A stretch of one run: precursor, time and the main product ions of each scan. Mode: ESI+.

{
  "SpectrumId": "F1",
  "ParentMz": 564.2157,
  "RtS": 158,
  "mzs": [266.9948, 307.1151, 355.0690, 381.1302, 381.1516, 455.1587, 513.1383, 529.1760, 529.4265, 564.2073],
  "intensities": [7, 20, 47, 21, 8, 13, 28, 100, 10, 22]
}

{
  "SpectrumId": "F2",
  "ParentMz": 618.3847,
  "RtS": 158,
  "mzs": [88.1122, 135.0630, 281.0525, 340.2546, 445.0362, 505.0829, 567.1103, 601.1174, 601.1923, 618.3868],
  "intensities": [42, 23, 15, 33, 23, 81, 39, 41, 30, 100]
}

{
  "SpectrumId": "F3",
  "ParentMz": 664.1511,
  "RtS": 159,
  "mzs": [73.0552, 135.0616, 400.9779, 477.0497, 491.0333, 551.0783, 603.4553, 629.0933, 659.2863, 664.1456],
  "intensities": [33, 34, 88, 43, 70, 100, 48, 49, 75, 63]
}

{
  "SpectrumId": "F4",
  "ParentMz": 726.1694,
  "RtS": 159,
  "mzs": [88.1131, 582.2464, 613.0797, 637.3004, 638.3051, 656.2732, 657.2809, 665.2855, 687.2894, 695.8000],
  "intensities": [25, 20, 36, 34, 47, 77, 14, 41, 54, 100]
}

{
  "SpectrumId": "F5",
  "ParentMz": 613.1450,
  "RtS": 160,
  "mzs": [279.2313, 297.2412, 299.2579, 317.2708, 355.0676, 391.3601, 559.4704, 577.4717, 577.4920, 595.4910],
  "intensities": [82, 50, 30, 31, 19, 17, 100, 69, 48, 42]
}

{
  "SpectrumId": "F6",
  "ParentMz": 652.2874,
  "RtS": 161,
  "mzs": [184.0764, 197.0764, 321.1514, 400.9959, 463.0100, 539.0710, 541.0096, 601.0897, 617.1060, 617.1458],
  "intensities": [86, 35, 31, 39, 100, 70, 33, 26, 32, 32]
}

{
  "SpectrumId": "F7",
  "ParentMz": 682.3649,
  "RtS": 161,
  "mzs": [337.0180, 341.0492, 525.1907, 581.2429, 587.1924, 637.3008, 647.2013, 652.2980, 680.1671, 682.3631],
  "intensities": [1, 1, 2, 14, 1, 23, 3, 3, 1, 100]
}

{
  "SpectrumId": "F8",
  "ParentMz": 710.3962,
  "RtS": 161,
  "mzs": [74.0981, 529.0120, 637.3100, 638.3170, 640.3224, 650.4269, 655.3422, 675.1851, 675.2595, 710.3929],
  "intensities": [12, 2, 3, 4, 4, 4, 4, 3, 6, 100]
}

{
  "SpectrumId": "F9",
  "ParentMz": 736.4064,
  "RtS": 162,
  "mzs": [83.0844, 100.1136, 184.0753, 534.9667, 623.0905, 623.1338, 637.3091, 714.2703, 736.4085],
  "intensities": [1, 15, 4, 1, 1, 3, 4, 1, 100]
}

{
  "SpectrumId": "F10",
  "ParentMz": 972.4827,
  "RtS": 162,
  "mzs": [525.1796, 581.2418, 637.3033, 654.3303, 972.4802],
  "intensities": [2, 17, 100, 36, 20]
}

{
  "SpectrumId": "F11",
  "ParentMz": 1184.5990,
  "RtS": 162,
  "mzs": [119.0858, 307.1158, 397.2005, 411.1813, 531.2726, 548.2962, 581.2458, 637.3039, 654.3316, 1184.5929],
  "intensities": [3, 2, 6, 4, 100, 15, 3, 11, 2, 49]
}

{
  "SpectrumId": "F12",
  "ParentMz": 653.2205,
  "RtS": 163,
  "mzs": [385.9449, 403.9707, 451.0049, 464.0185, 526.0078, 581.2330, 581.2480, 618.0978, 637.3024, 637.3299],
  "intensities": [10, 33, 13, 11, 17, 18, 24, 14, 100, 22]
}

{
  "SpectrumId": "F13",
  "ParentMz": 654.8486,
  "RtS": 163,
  "mzs": [239.0468, 337.0243, 393.0866, 469.1180, 525.1803, 581.2418, 582.2480, 635.2593, 637.3033, 638.3118],
  "intensities": [1, 9, 8, 5, 25, 81, 3, 2, 100, 8]
}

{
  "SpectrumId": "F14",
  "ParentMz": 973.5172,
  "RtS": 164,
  "mzs": [581.2418, 582.2454, 583.2523, 637.3051, 638.3099, 639.3118, 654.3320, 655.3350, 656.3375, 661.3234],
  "intensities": [15, 10, 2, 100, 80, 22, 26, 23, 6, 2]
}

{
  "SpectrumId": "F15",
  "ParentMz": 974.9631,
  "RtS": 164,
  "mzs": [581.2429, 637.3042, 638.3115, 639.3141, 640.3150, 644.3137, 654.3324, 659.2875, 662.3248, 974.9611],
  "intensities": [15, 100, 29, 24, 11, 13, 18, 60, 14, 65]
}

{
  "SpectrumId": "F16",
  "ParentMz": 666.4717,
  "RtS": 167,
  "mzs": [184.0732, 402.9822, 464.9996, 477.0027, 493.0337, 541.0616, 553.0709, 631.1155, 649.3063, 666.4694],
  "intensities": [32, 5, 4, 4, 3, 3, 13, 4, 9, 100]
}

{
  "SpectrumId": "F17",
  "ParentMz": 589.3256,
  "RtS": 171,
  "mzs": [59.0619, 135.0550, 463.9837, 465.9969, 476.0188, 589.3250],
  "intensities": [21, 2, 4, 5, 5, 100]
}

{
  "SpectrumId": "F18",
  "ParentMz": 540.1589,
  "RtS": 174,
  "mzs": [223.0654, 281.0513, 326.9673, 355.0728, 371.0962, 400.9840, 415.0373, 489.0565, 503.1082, 505.0793],
  "intensities": [34, 33, 65, 91, 31, 99, 73, 45, 30, 100]
}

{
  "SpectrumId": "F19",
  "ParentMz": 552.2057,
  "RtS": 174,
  "mzs": [161.0959, 266.9942, 281.0533, 341.0222, 355.0732, 357.0817, 375.0927, 445.1201, 517.1762, 552.2079],
  "intensities": [54, 36, 33, 66, 100, 42, 30, 50, 36, 80]
}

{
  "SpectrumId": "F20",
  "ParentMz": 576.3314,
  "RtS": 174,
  "mzs": [119.0841, 386.9510, 402.9813, 404.9621, 465.0018, 481.0299, 483.0115, 531.2711, 541.0670, 576.3276],
  "intensities": [16, 22, 35, 21, 100, 76, 18, 31, 41, 10]
}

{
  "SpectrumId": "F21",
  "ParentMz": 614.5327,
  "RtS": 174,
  "mzs": [245.2260, 263.2386, 281.2469, 299.2580, 317.2691, 561.4854, 579.1003, 579.5003, 597.5054, 614.5347],
  "intensities": [17, 33, 100, 45, 84, 14, 13, 41, 31, 19]
}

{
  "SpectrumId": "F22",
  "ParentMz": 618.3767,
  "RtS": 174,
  "mzs": [88.1126, 337.2242, 355.0795, 402.9918, 523.1081, 583.1078, 583.1803, 601.1555, 601.2101, 618.3736],
  "intensities": [40, 17, 11, 9, 10, 30, 22, 8, 25, 100]
}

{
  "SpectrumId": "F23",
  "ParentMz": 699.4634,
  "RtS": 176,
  "mzs": [219.1748, 223.0627, 231.1702, 281.0505, 282.0504, 504.1180, 664.1658, 664.2252, 682.1702, 699.4627],
  "intensities": [26, 14, 15, 19, 14, 9, 13, 13, 100, 48]
}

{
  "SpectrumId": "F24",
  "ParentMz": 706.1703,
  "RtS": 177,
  "mzs": [341.0192, 357.0562, 386.9335, 404.9397, 464.9815, 525.0167, 533.0414, 611.0875, 671.1246, 706.1639],
  "intensities": [12, 13, 17, 14, 19, 54, 22, 92, 100, 72]
}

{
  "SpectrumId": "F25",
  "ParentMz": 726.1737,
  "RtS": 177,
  "mzs": [135.0621, 197.0789, 400.9825, 402.9626, 462.9981, 525.0156, 541.0495, 553.0404, 613.0804, 726.1697],
  "intensities": [23, 12, 14, 12, 62, 23, 16, 11, 100, 57]
}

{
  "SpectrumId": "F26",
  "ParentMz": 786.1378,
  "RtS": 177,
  "mzs": [522.9636, 534.9650, 584.9719, 596.9821, 599.0349, 613.0164, 673.0488, 677.0980, 751.0918, 786.1343],
  "intensities": [36, 52, 11, 100, 12, 25, 95, 8, 17, 92]
}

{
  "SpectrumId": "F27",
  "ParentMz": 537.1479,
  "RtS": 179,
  "mzs": [73.0483, 207.0342, 223.0652, 266.9980, 281.0531, 285.0096, 326.9623, 355.0695, 371.0982, 481.1461],
  "intensities": [8, 10, 24, 33, 22, 11, 15, 92, 100, 23]
}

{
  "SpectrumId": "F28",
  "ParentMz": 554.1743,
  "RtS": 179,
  "mzs": [207.0316, 223.0637, 266.9991, 281.0511, 285.0096, 297.0823, 355.0700, 371.1012, 537.1495, 554.1757],
  "intensities": [11, 43, 24, 34, 9, 9, 100, 100, 11, 20]
}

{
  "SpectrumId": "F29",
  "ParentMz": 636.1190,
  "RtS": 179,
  "mzs": [384.9522, 402.9613, 446.9694, 462.9990, 464.9813, 480.9980, 525.0153, 541.0473, 601.0778, 636.1182],
  "intensities": [27, 13, 33, 56, 17, 7, 100, 48, 23, 29]
}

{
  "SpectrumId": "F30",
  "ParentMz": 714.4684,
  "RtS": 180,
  "mzs": [184.0722, 355.0781, 601.0341, 663.0346, 679.0709, 679.1466, 679.1932, 679.2374, 697.0865, 714.4639],
  "intensities": [19, 3, 7, 3, 4, 4, 6, 4, 4, 100]
}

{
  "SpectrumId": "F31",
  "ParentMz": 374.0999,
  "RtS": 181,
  "mzs": [73.0469, 268.0066, 268.9933, 269.9960, 271.9759, 287.0042, 288.0110, 357.3030, 358.0671, 374.0969],
  "intensities": [11, 13, 24, 40, 13, 10, 12, 23, 100, 44]
}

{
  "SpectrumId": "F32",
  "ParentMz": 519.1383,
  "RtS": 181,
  "mzs": [149.0443, 207.0378, 221.0858, 223.0639, 281.0496, 299.0630, 326.9680, 415.0367, 503.1105, 519.1418],
  "intensities": [11, 11, 13, 14, 85, 28, 25, 35, 56, 100]
}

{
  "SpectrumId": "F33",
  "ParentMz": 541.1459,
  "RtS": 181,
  "mzs": [342.0150, 359.0689, 375.0968, 400.9822, 401.9839, 446.9723, 490.0574, 506.0851, 524.1094, 525.0125],
  "intensities": [39, 49, 54, 32, 42, 64, 43, 100, 46, 52]
}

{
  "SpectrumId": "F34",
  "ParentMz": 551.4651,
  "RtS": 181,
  "mzs": [235.0836, 236.0834, 268.0009, 286.0072, 355.0712, 356.0706, 516.1487, 516.1695, 534.1454, 534.2886],
  "intensities": [10, 8, 9, 10, 61, 100, 12, 12, 21, 9]
}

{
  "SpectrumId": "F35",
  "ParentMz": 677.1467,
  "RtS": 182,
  "mzs": [59.0626, 135.0639, 184.0739, 281.0559, 477.0548, 564.0834, 624.0457, 642.0808, 677.1472],
  "intensities": [31, 2, 8, 6, 2, 3, 4, 9, 100]
}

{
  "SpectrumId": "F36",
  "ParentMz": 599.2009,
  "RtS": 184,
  "mzs": [59.0624, 62.0619, 281.0530, 282.0573, 298.0832, 299.0545, 372.0992, 527.4651, 545.4908, 599.2034],
  "intensities": [29, 10, 5, 25, 4, 6, 11, 11, 15, 100]
}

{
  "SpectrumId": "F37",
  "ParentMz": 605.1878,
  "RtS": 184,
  "mzs": [69.0466, 285.0056, 605.1817],
  "intensities": [68, 4, 100]
}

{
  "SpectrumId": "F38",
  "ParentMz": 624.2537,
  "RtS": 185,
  "mzs": [86.0938, 88.0773, 88.1135, 135.0652, 201.1281, 383.1359, 415.0283, 589.1768, 624.2614],
  "intensities": [4, 8, 100, 1, 2, 3, 8, 6, 44]
}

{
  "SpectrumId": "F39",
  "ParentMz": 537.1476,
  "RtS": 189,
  "mzs": [223.0631, 225.0451, 266.9969, 281.0521, 285.0099, 341.0197, 355.0716, 371.1001, 519.1299, 537.1537],
  "intensities": [23, 8, 26, 26, 9, 7, 100, 90, 7, 8]
}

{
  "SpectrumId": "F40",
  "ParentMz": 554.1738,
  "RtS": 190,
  "mzs": [207.0321, 223.0634, 266.9990, 281.0508, 297.0822, 355.0702, 371.1016, 519.1375, 537.1497, 554.1756],
  "intensities": [7, 30, 16, 23, 7, 78, 100, 6, 8, 19]
}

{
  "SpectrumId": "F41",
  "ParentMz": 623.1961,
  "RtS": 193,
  "mzs": [383.1282, 457.1464, 531.1740, 588.1545, 591.1330, 605.1949, 606.1548, 606.1948, 607.1524, 623.1886],
  "intensities": [33, 36, 4, 8, 12, 5, 5, 7, 7, 100]
}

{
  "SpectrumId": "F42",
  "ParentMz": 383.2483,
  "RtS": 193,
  "mzs": [95.0871, 98.9732, 137.0244, 155.0580, 225.1248, 322.1909, 323.2263, 341.2350, 359.2494, 383.2490],
  "intensities": [2, 3, 1, 1, 2, 2, 100, 43, 3, 25]
}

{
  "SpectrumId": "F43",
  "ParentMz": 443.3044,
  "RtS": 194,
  "mzs": [145.1038, 281.0449, 309.2107, 323.2260, 327.2235, 341.2347, 359.2454, 383.2432, 383.2945, 401.2611],
  "intensities": [3, 7, 41, 100, 17, 42, 3, 34, 3, 4]
}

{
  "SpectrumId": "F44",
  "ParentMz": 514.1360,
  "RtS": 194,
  "mzs": [135.0621, 341.0105, 342.9964, 359.0262, 386.9980, 403.0325, 419.0631, 421.0471, 479.1078, 514.1381],
  "intensities": [56, 27, 17, 27, 19, 100, 40, 25, 26, 33]
}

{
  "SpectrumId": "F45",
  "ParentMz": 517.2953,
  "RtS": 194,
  "mzs": [119.0847, 135.0599, 136.0653, 235.1471, 237.1627, 327.9840, 344.0164, 406.0305, 421.0701, 482.1116],
  "intensities": [48, 42, 22, 35, 53, 17, 44, 100, 38, 24]
}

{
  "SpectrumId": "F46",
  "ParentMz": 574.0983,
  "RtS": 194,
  "mzs": [197.0775, 384.9515, 400.9847, 402.9652, 462.9984, 479.0304, 481.0102, 539.0663, 557.0641, 574.0929],
  "intensities": [16, 27, 50, 21, 100, 47, 21, 79, 21, 38]
}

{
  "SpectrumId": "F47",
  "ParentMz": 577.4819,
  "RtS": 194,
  "mzs": [387.9522, 403.9840, 404.9699, 449.3589, 465.9971, 482.0367, 542.0673, 542.0904, 559.4711, 577.4772],
  "intensities": [19, 19, 22, 13, 34, 16, 21, 15, 86, 100]
}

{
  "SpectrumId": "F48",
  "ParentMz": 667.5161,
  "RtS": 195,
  "mzs": [184.0712, 309.2096, 323.2262, 327.2204, 341.2348, 383.2538, 554.0532, 607.4241, 607.4992, 667.5162],
  "intensities": [3, 18, 40, 10, 21, 3, 5, 5, 22, 100]
}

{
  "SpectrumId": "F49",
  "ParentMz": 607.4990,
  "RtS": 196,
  "mzs": [59.0649, 184.0724, 219.1744, 323.2225, 341.2332, 341.2504, 355.0740, 367.1187, 590.2258],
  "intensities": [5, 7, 62, 100, 51, 6, 13, 20, 13]
}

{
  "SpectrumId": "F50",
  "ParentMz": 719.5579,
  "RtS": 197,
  "mzs": [184.0724, 384.2400, 476.0111, 546.0527, 624.1032, 659.4314, 677.2924, 684.1321, 684.1955, 719.5511],
  "intensities": [13, 7, 5, 5, 7, 8, 5, 57, 8, 100]
}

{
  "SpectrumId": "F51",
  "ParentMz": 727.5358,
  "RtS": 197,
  "mzs": [309.2083, 323.2252, 383.2486, 443.2665, 464.0011, 526.0249, 607.4936, 614.0889, 667.5150, 727.5385],
  "intensities": [15, 12, 11, 23, 7, 7, 15, 18, 100, 8]
}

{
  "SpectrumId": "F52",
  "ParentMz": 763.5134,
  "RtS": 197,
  "mzs": [309.2027, 401.2511, 479.2343, 635.4802, 653.5010, 667.5145, 727.5433, 728.1745, 728.2597, 763.5147],
  "intensities": [16, 21, 12, 13, 27, 30, 27, 14, 12, 100]
}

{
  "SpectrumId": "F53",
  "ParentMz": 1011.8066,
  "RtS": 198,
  "mzs": [309.2150, 383.2497, 401.2578, 635.4880, 653.5110, 667.5185, 685.5281, 727.5466, 951.7881, 1011.8096],
  "intensities": [2, 2, 2, 3, 2, 100, 4, 12, 12, 94]
}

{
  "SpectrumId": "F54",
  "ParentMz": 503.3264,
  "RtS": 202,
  "mzs": [59.0633, 119.0893, 248.9865, 309.2068, 323.2253, 341.2359, 383.2463, 443.2640, 485.3427, 485.3614],
  "intensities": [13, 13, 8, 27, 100, 47, 50, 77, 11, 11]
}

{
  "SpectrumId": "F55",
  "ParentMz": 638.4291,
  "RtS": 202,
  "mzs": [386.9535, 448.9680, 464.9970, 466.9794, 526.0152, 527.0150, 543.0458, 545.0294, 603.0809, 621.0891],
  "intensities": [12, 27, 47, 19, 14, 100, 72, 11, 84, 18]
}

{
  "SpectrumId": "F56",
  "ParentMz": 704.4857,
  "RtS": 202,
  "mzs": [184.0736, 223.0635, 281.0508, 355.0696, 371.1014, 373.0805, 429.0888, 447.0984, 669.1492, 687.1733],
  "intensities": [50, 21, 19, 100, 73, 14, 31, 11, 30, 16]
}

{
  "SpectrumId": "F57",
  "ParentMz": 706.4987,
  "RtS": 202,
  "mzs": [184.0741, 355.0691, 356.0718, 357.0708, 371.1017, 372.1010, 373.0984, 431.0884, 671.1509, 706.4882],
  "intensities": [22, 25, 20, 42, 17, 18, 49, 27, 45, 100]
}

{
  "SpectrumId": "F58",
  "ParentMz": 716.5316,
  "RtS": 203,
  "mzs": [161.0919, 184.0740, 397.2155, 415.0410, 415.2412, 591.1785, 663.1803, 681.1968, 681.4841, 699.4850],
  "intensities": [22, 100, 23, 39, 41, 29, 28, 30, 39, 38]
}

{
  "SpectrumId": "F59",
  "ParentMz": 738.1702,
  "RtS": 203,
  "mzs": [341.0084, 460.9529, 475.0020, 539.0699, 549.0183, 598.9868, 625.0933, 629.1118, 703.1390, 738.1658],
  "intensities": [20, 60, 51, 17, 58, 17, 100, 16, 52, 90]
}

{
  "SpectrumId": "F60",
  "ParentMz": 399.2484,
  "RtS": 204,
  "mzs": [256.9558, 274.9728, 299.1601, 338.9668, 365.7435, 381.3148, 399.2466],
  "intensities": [32, 8, 38, 100, 5, 14, 100]
}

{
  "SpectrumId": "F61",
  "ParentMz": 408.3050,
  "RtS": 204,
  "mzs": [57.0722, 71.0886, 113.1340, 149.0227, 167.0341, 261.1504, 266.1815, 279.1577, 391.2821, 391.3412],
  "intensities": [3, 4, 3, 100, 17, 1, 1, 15, 60, 1]
}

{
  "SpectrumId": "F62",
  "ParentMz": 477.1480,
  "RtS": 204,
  "mzs": [135.0665, 149.0225, 208.9535, 294.9477, 372.9384, 429.0785, 445.1100, 459.0694],
  "intensities": [9, 20, 47, 92, 47, 100, 68, 34]
}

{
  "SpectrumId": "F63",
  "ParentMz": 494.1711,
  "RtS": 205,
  "mzs": [207.0313, 223.0630, 237.0782, 281.0490, 341.0164, 355.0668, 359.0252, 371.1054, 429.0870, 445.1192],
  "intensities": [15, 20, 43, 24, 70, 18, 12, 8, 72, 100]
}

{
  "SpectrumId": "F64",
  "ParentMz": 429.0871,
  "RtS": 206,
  "mzs": [73.0474, 147.0742, 324.9824, 341.0072, 341.0247, 359.0274, 369.1915, 429.0911],
  "intensities": [8, 3, 14, 14, 21, 15, 15, 100]
}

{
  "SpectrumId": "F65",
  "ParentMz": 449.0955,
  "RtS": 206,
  "mzs": [59.0605, 207.0271, 222.9470, 225.0614, 361.0251, 431.0753],
  "intensities": [61, 19, 80, 100, 25, 28]
}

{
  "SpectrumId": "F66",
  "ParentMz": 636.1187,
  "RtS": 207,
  "mzs": [384.9540, 446.9650, 462.9944, 463.0153, 464.9791, 525.0123, 541.0453, 601.0808, 619.0861, 636.1110],
  "intensities": [31, 28, 44, 14, 15, 100, 53, 36, 14, 24]
}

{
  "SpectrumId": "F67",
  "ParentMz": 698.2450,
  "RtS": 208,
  "mzs": [309.1492, 355.0706, 524.9669, 525.0111, 526.9989, 586.9794, 587.0318, 603.0060, 603.0639, 663.0507],
  "intensities": [26, 35, 32, 41, 19, 25, 100, 16, 23, 41]
}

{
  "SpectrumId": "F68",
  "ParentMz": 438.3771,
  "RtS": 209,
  "mzs": [89.0630, 133.0955, 239.1498, 397.3058, 403.3547, 415.3081, 420.3675, 421.3440, 421.3665, 438.3737],
  "intensities": [10, 19, 43, 40, 19, 16, 33, 55, 14, 100]
}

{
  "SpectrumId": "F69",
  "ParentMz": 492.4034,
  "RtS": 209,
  "mzs": [102.1287, 251.0437, 266.9978, 307.1083, 311.1224, 363.1731, 397.0887, 419.2320, 475.2966, 492.4085],
  "intensities": [100, 25, 13, 31, 15, 67, 13, 30, 53, 27]
}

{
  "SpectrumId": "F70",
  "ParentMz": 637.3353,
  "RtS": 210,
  "mzs": [384.9532, 385.9549, 447.9723, 463.0018, 463.9993, 465.9803, 525.0173, 526.0133, 542.0457, 602.0862],
  "intensities": [11, 20, 27, 20, 57, 17, 17, 100, 62, 12]
}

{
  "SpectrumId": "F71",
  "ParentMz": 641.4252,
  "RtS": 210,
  "mzs": [219.1749, 382.1418, 383.1390, 384.1306, 442.1176, 467.9981, 532.1656, 546.0518, 606.1955, 641.4254],
  "intensities": [100, 12, 12, 12, 14, 9, 10, 14, 66, 48]
}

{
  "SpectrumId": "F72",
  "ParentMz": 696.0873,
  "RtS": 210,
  "mzs": [135.0637, 197.0769, 522.9672, 540.9707, 584.9834, 601.0155, 647.0045, 661.0558, 679.0583, 696.0906],
  "intensities": [12, 25, 83, 10, 93, 69, 12, 100, 17, 67]
}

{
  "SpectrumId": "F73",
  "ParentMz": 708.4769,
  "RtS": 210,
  "mzs": [184.0719, 355.0657, 357.0691, 359.0660, 373.0971, 374.0981, 433.0780, 673.1620, 691.1820, 708.4713],
  "intensities": [57, 63, 69, 32, 40, 27, 26, 31, 52, 100]
}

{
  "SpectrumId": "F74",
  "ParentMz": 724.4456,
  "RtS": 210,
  "mzs": [88.1121, 355.0680, 522.9713, 534.9835, 599.0273, 611.0380, 689.0864, 689.1932, 689.2206, 724.4369],
  "intensities": [7, 5, 10, 14, 7, 19, 8, 6, 12, 100]
}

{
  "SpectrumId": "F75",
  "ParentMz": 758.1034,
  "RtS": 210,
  "mzs": [197.0796, 259.0947, 584.9688, 584.9911, 602.9785, 646.9964, 647.0321, 663.0294, 723.0632, 758.1036],
  "intensities": [18, 10, 46, 62, 11, 78, 18, 73, 100, 83]
}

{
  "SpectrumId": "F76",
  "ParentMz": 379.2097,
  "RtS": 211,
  "mzs": [101.0601, 149.0190, 172.9511, 214.9518, 232.9603, 256.9673, 258.9518, 261.1549, 275.0028],
  "intensities": [5, 6, 17, 100, 12, 16, 20, 12, 17]
}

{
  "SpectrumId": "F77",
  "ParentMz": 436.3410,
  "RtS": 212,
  "mzs": [149.0195, 167.0323, 267.0355, 391.2933, 436.3380],
  "intensities": [71, 6, 5, 100, 61]
}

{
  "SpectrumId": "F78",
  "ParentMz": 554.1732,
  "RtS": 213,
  "mzs": [223.0637, 267.0012, 281.0497, 297.0818, 341.0172, 355.0703, 371.1007, 429.0791, 537.1636, 554.1707],
  "intensities": [44, 23, 42, 11, 15, 100, 84, 16, 11, 21]
}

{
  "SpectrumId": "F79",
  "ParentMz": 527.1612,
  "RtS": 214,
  "mzs": [73.0488, 326.9643, 327.9661, 341.0167, 342.0173, 415.0336, 416.0339, 431.0680, 432.0687, 492.1023],
  "intensities": [7, 23, 47, 6, 6, 21, 100, 8, 30, 8]
}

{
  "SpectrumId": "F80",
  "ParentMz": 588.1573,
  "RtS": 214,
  "mzs": [135.0629, 326.9645, 344.9749, 388.9763, 403.0240, 415.0352, 477.0505, 493.0438, 493.0808, 588.1648],
  "intensities": [29, 77, 10, 9, 11, 72, 100, 11, 32, 16]
}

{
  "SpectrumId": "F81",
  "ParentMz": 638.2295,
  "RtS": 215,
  "mzs": [381.1382, 386.9497, 448.9671, 455.1522, 464.9980, 527.0156, 543.0445, 603.0812, 603.1926, 638.2263],
  "intensities": [38, 18, 11, 17, 34, 83, 64, 40, 100, 24]
}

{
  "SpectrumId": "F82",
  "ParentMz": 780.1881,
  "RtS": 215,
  "mzs": [135.0643, 357.0649, 372.1036, 372.3203, 373.1099, 522.9780, 599.0429, 607.0657, 685.1095, 745.1418],
  "intensities": [16, 30, 12, 13, 12, 10, 20, 16, 12, 100]
}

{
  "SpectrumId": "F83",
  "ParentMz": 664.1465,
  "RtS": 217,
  "mzs": [370.9352, 400.9839, 448.9867, 463.0027, 510.9985, 551.0629, 553.0432, 569.0766, 647.1411, 664.1534],
  "intensities": [34, 58, 60, 84, 37, 75, 100, 41, 35, 83]
}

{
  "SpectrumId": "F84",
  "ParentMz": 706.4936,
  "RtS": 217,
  "mzs": [184.0734, 355.0704, 356.0706, 357.0692, 371.1030, 372.1024, 373.0986, 431.0844, 671.1530, 706.5021],
  "intensities": [22, 46, 28, 49, 23, 15, 29, 33, 20, 100]
}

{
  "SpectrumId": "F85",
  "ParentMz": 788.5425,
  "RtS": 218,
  "mzs": [184.0732, 281.0513, 355.0700, 462.9962, 525.0123, 595.1359, 675.0538, 675.0999, 753.2104, 788.5386],
  "intensities": [13, 2, 6, 2, 4, 2, 3, 9, 3, 100]
}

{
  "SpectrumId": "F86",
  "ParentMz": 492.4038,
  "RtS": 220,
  "mzs": [102.1278, 251.0502, 307.1114, 307.1209, 363.1688, 397.0621, 419.2362, 457.1126, 475.1904, 475.2937],
  "intensities": [100, 14, 28, 10, 74, 13, 28, 22, 7, 78]
}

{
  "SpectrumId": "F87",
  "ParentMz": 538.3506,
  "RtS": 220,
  "mzs": [135.0605, 163.1160, 223.0652, 253.1828, 283.0493, 387.2343, 415.0356, 416.0890, 521.3497, 538.3549],
  "intensities": [33, 24, 33, 25, 21, 25, 100, 26, 36, 96]
}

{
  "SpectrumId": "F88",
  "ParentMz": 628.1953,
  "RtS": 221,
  "mzs": [223.0646, 281.0504, 341.0176, 355.0676, 359.0540, 371.0970, 429.0734, 445.1136, 593.1862, 628.1890],
  "intensities": [45, 37, 41, 98, 16, 100, 23, 70, 27, 86]
}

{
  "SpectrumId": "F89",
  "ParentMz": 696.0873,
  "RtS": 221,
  "mzs": [197.0771, 522.9568, 522.9800, 584.9838, 601.0137, 646.9919, 661.0511, 679.0374, 679.0734, 696.0972],
  "intensities": [28, 43, 30, 100, 84, 21, 76, 16, 26, 85]
}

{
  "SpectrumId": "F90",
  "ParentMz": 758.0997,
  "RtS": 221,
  "mzs": [197.0764, 259.0944, 584.9836, 602.9923, 646.9957, 663.0294, 681.0218, 723.0620, 741.0915, 758.1051],
  "intensities": [15, 7, 100, 13, 79, 75, 8, 83, 8, 79]
}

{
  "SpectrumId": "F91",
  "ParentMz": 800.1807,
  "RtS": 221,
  "mzs": [149.0244, 391.2836, 392.2931, 460.9503, 537.0200, 548.9963, 584.9720, 687.0455, 687.0860, 687.1135],
  "intensities": [22, 51, 100, 34, 56, 16, 25, 18, 30, 23]
}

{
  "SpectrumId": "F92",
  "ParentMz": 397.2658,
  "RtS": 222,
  "mzs": [149.0242, 150.0227, 249.0699, 285.1797, 323.2218, 380.2123, 397.2677],
  "intensities": [8, 8, 14, 11, 16, 9, 100]
}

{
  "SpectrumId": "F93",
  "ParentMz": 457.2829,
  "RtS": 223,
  "mzs": [323.2253, 337.2498, 341.2345, 397.2593, 397.2741, 397.2937, 397.3097, 415.2949, 457.2843],
  "intensities": [100, 1, 37, 13, 5, 4, 4, 6, 82]
}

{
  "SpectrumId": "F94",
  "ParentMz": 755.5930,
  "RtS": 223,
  "mzs": [285.1599, 323.2183, 381.3037, 397.2918, 415.2752, 415.3023, 663.5303, 681.5431, 695.5496, 720.2610],
  "intensities": [11, 16, 13, 100, 16, 43, 25, 32, 29, 16]
}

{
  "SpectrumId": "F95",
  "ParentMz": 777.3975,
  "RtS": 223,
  "mzs": [163.1123, 219.1745, 281.0566, 486.1442, 592.1923, 648.2524, 704.3085, 760.3803, 760.4197, 777.3967],
  "intensities": [12, 9, 9, 16, 11, 19, 100, 79, 11, 36]
}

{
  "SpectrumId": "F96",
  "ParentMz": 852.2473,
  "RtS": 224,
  "mzs": [135.0643, 197.0775, 215.0860, 388.9761, 450.9845, 467.0975, 523.0342, 601.0830, 739.0739, 852.2464],
  "intensities": [8, 23, 9, 15, 14, 11, 14, 99, 11, 100]
}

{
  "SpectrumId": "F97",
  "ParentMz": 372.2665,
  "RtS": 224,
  "mzs": [73.0472, 91.0552, 119.0887, 220.1250, 235.1473, 249.1656, 269.9679, 312.3282, 355.1078],
  "intensities": [12, 3, 42, 83, 100, 11, 17, 18, 66]
}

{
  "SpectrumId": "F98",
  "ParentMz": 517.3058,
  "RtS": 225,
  "mzs": [173.0207, 323.2245, 337.2484, 341.2394, 341.2642, 397.2550, 397.2656, 455.2310, 457.2843, 475.3167],
  "intensities": [1, 63, 1, 21, 3, 5, 5, 8, 100, 2]
}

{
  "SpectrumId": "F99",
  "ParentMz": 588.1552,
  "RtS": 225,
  "mzs": [135.0625, 326.9659, 403.0333, 415.0357, 477.0512, 481.0763, 493.0831, 553.1184, 571.1271, 588.1533],
  "intensities": [38, 61, 16, 76, 100, 15, 27, 29, 18, 25]
}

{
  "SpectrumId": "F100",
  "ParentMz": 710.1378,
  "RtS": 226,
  "mzs": [135.0620, 197.0775, 525.0131, 537.0186, 555.0292, 599.0338, 615.0634, 675.0934, 693.1143, 710.1379],
  "intensities": [28, 10, 6, 100, 5, 51, 34, 11, 5, 33]
}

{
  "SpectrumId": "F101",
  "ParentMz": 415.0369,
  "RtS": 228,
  "mzs": [73.0482, 184.0656, 302.1415, 326.9634, 415.0362],
  "intensities": [25, 9, 3, 60, 100]
}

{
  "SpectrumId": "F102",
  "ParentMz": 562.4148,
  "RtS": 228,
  "mzs": [128.0656, 184.0695, 281.0443, 355.0627, 356.0771, 379.1201, 527.1747, 529.1354, 545.1791, 562.4147],
  "intensities": [2, 9, 11, 37, 6, 10, 12, 8, 16, 100]
}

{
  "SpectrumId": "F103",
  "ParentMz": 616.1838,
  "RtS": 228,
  "mzs": [343.0230, 355.0765, 357.0726, 371.0982, 373.0937, 415.0384, 565.0543, 581.0832, 581.1115, 616.1748],
  "intensities": [31, 57, 67, 32, 32, 29, 43, 61, 58, 100]
}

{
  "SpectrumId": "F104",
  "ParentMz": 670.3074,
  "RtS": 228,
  "mzs": [100.1138, 329.0981, 400.9801, 415.0333, 541.1536, 597.2160, 628.0933, 635.1611, 653.1777, 653.2865],
  "intensities": [4, 4, 14, 4, 19, 47, 5, 14, 4, 100]
}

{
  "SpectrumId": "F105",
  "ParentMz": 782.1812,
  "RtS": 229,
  "mzs": [88.1165, 184.0805, 357.0544, 371.1018, 381.3071, 564.0639, 687.1053, 729.1621, 747.1425, 782.1875],
  "intensities": [15, 18, 29, 15, 27, 29, 14, 47, 88, 100]
}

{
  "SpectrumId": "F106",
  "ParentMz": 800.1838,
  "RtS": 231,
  "mzs": [149.0230, 391.2822, 392.2873, 460.9508, 537.0195, 549.0236, 599.0341, 687.0533, 687.1017, 800.1896],
  "intensities": [25, 43, 54, 37, 69, 38, 47, 33, 82, 100]
}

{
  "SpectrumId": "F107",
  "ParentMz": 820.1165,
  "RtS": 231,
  "mzs": [197.0792, 259.0959, 646.9955, 665.0063, 709.0090, 725.0400, 785.0201, 785.0845, 803.1035, 820.1221],
  "intensities": [11, 5, 100, 14, 73, 59, 13, 39, 6, 80]
}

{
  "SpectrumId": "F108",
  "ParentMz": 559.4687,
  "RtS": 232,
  "mzs": [119.0815, 283.0527, 374.1327, 411.0432, 499.3040, 559.4730],
  "intensities": [15, 7, 5, 5, 12, 100]
}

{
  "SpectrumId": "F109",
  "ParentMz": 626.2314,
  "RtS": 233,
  "mzs": [161.0952, 281.0518, 341.0169, 341.0521, 355.0699, 429.0903, 449.1111, 519.1295, 591.1760, 626.2269],
  "intensities": [42, 30, 48, 38, 23, 55, 33, 31, 21, 100]
}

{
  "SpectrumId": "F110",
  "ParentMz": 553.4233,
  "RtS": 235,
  "mzs": [59.0612, 135.0632, 141.1255, 475.0052, 489.4706, 517.4587, 535.4872, 537.0179],
  "intensities": [22, 5, 10, 81, 27, 9, 38, 100]
}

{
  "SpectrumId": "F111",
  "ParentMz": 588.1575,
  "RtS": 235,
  "mzs": [135.0625, 326.9665, 387.0028, 388.9821, 403.0403, 415.0383, 465.0518, 477.0493, 481.0718, 493.0817],
  "intensities": [34, 39, 11, 14, 15, 38, 21, 100, 25, 25]
}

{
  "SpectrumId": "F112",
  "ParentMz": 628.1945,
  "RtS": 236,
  "mzs": [223.0636, 266.9990, 281.0511, 297.0827, 341.0176, 355.0691, 371.1002, 429.0878, 445.1190, 628.1915],
  "intensities": [55, 24, 30, 17, 31, 100, 77, 30, 38, 24]
}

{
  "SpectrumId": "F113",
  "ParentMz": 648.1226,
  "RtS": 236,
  "mzs": [73.0496, 135.0631, 400.9803, 463.0005, 475.0055, 537.0151, 553.0489, 613.0755, 631.1018, 648.1236],
  "intensities": [7, 39, 13, 14, 94, 100, 59, 32, 18, 42]
}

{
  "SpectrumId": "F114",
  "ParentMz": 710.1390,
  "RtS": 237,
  "mzs": [135.0624, 197.0769, 525.0112, 537.0151, 555.0258, 599.0300, 615.0582, 650.1091, 675.0974, 710.1372],
  "intensities": [24, 13, 11, 100, 7, 40, 27, 24, 19, 28]
}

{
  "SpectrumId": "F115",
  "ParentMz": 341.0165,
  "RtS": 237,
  "mzs": [73.0478, 91.0591, 130.9366, 152.0598, 248.9854, 250.9602, 281.0674, 294.9344, 324.9854, 341.0170],
  "intensities": [17, 1, 1, 1, 1, 1, 1, 3, 38, 100]
}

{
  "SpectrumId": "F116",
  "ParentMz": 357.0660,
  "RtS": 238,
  "mzs": [73.0482, 75.0476, 252.9635, 266.9974, 267.9950, 268.9968, 270.9763, 285.0087, 287.0046, 357.0689],
  "intensities": [8, 3, 9, 10, 4, 38, 7, 4, 7, 100]
}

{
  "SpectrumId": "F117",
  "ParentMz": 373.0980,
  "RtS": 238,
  "mzs": [73.0501, 252.9652, 266.9988, 268.9951, 270.9717, 283.0534, 355.0687, 356.1146, 357.0697, 373.0965],
  "intensities": [10, 10, 12, 47, 24, 16, 12, 9, 100, 54]
}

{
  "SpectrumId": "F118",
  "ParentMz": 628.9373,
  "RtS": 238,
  "mzs": [223.0638, 266.9989, 281.0515, 341.0178, 355.0706, 356.0716, 371.1021, 372.1030, 445.1187, 446.1212],
  "intensities": [32, 25, 27, 21, 100, 59, 81, 63, 19, 25]
}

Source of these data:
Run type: pooled QC
Study: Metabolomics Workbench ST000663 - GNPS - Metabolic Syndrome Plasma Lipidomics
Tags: Metabolomics Workbench, ST000663, MS analysis
Repository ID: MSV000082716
